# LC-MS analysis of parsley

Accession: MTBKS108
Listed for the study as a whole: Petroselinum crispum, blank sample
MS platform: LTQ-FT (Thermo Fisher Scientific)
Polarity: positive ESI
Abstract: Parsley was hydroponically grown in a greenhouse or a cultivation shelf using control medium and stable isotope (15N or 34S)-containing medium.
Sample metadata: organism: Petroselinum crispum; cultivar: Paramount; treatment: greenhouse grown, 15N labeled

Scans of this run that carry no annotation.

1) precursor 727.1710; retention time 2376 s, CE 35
-----
317.1071,"1.00"
318.1380,"0.96"
480.0765,"0.87"
479.1098,"0.61"
301.1588,"0.42"
565.9349,"0.35"
548.1834,"0.28"
548.9303,"0.19"
710.1469,"0.14"
462.1981,"0.09"
709.2894,"0.09"
595.5472,"0.09"
566.6644,"0.08"
409.1323,"0.07"
655.2424,"0.07"
551.1756,"0.06"
360.0455,"0.06"
513.1902,"0.06"
660.5203,"0.06"
683.4784,"0.06"
359.0846,"0.05"
531.0875,"0.05"
433.7141,"0.05"
271.1252,"0.05"
547.0381,"0.04"
393.0671,"0.04"
423.4355,"0.04"
692.0742,"0.04"
-----

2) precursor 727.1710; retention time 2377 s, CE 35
-----
479.0983,"1.00"
317.0662,"0.95"
565.0383,"0.58"
546.9229,"0.09"
461.0710,"0.06"
708.2935,"0.05"
359.1909,"0.03"
709.2420,"0.03"
-----

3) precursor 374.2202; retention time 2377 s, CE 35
-----
356.2658,"1.00"
347.1845,"0.39"
212.0600,"0.25"
360.1906,"0.23"
333.3890,"0.18"
279.2938,"0.12"
262.1567,"0.09"
342.3517,"0.09"
331.1977,"0.07"
216.9361,"0.07"
355.3916,"0.06"
309.7372,"0.05"
358.3750,"0.04"
-----

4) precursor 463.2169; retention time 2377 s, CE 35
-----
301.1402,"1.00"
419.3197,"0.31"
445.2912,"0.14"
454.3509,"0.03"
417.0748,"0.03"
343.3265,"0.03"
-----

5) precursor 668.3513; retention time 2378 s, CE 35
-----
453.0638,"1.00"
614.9294,"0.23"
410.9612,"0.08"
234.9941,"0.06"
278.9730,"0.04"
190.9220,"0.04"
614.3135,"0.03"
-----

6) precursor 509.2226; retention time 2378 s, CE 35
-----
347.3512,"1.00"
491.0932,"0.89"
465.2041,"0.21"
449.2795,"0.16"
419.1771,"0.14"
333.3839,"0.13"
176.9734,"0.12"
331.1512,"0.11"
387.2897,"0.10"
487.6599,"0.10"
473.1373,"0.09"
499.7849,"0.09"
301.1846,"0.09"
447.0273,"0.09"
477.2049,"0.07"
283.9436,"0.06"
329.3045,"0.06"
221.2449,"0.05"
465.9632,"0.05"
494.0129,"0.05"
391.3353,"0.05"
462.9711,"0.05"
479.3964,"0.05"
225.1835,"0.05"
255.9261,"0.04"
252.9912,"0.04"
451.4073,"0.04"
312.8195,"0.04"
-----

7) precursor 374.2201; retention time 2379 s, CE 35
-----
312.3090,"1.00"
339.0894,"0.55"
356.3398,"0.51"
321.1834,"0.47"
347.2772,"0.30"
329.1605,"0.22"
346.4142,"0.17"
262.2494,"0.14"
328.2358,"0.14"
359.0691,"0.09"
206.2081,"0.08"
186.1439,"0.06"
314.3147,"0.06"
287.0447,"0.06"
-----

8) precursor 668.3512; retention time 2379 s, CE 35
-----
453.0515,"1.00"
614.9631,"0.22"
410.9701,"0.08"
235.0254,"0.06"
191.0084,"0.05"
279.0529,"0.04"
614.1179,"0.03"
-----

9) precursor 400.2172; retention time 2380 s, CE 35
-----
321.0353,"1.00"
338.8860,"0.12"
385.2852,"0.03"
-----

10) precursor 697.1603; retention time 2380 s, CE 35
-----
453.0848,"1.00"
535.0611,"0.61"
287.1765,"0.58"
449.1281,"0.27"
234.9881,"0.13"
454.1767,"0.12"
564.9698,"0.10"
679.2947,"0.10"
410.9828,"0.09"
517.1451,"0.08"
278.9855,"0.07"
316.9811,"0.07"
579.1000,"0.06"
615.2526,"0.06"
614.5488,"0.06"
678.0847,"0.05"
521.2229,"0.04"
-----

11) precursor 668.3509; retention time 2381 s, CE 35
-----
453.0516,"1.00"
614.8588,"0.24"
411.0878,"0.07"
234.9049,"0.06"
279.1019,"0.04"
191.0418,"0.04"
-----

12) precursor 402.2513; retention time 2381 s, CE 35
-----
321.0363,"1.00"
339.0349,"0.09"
-----
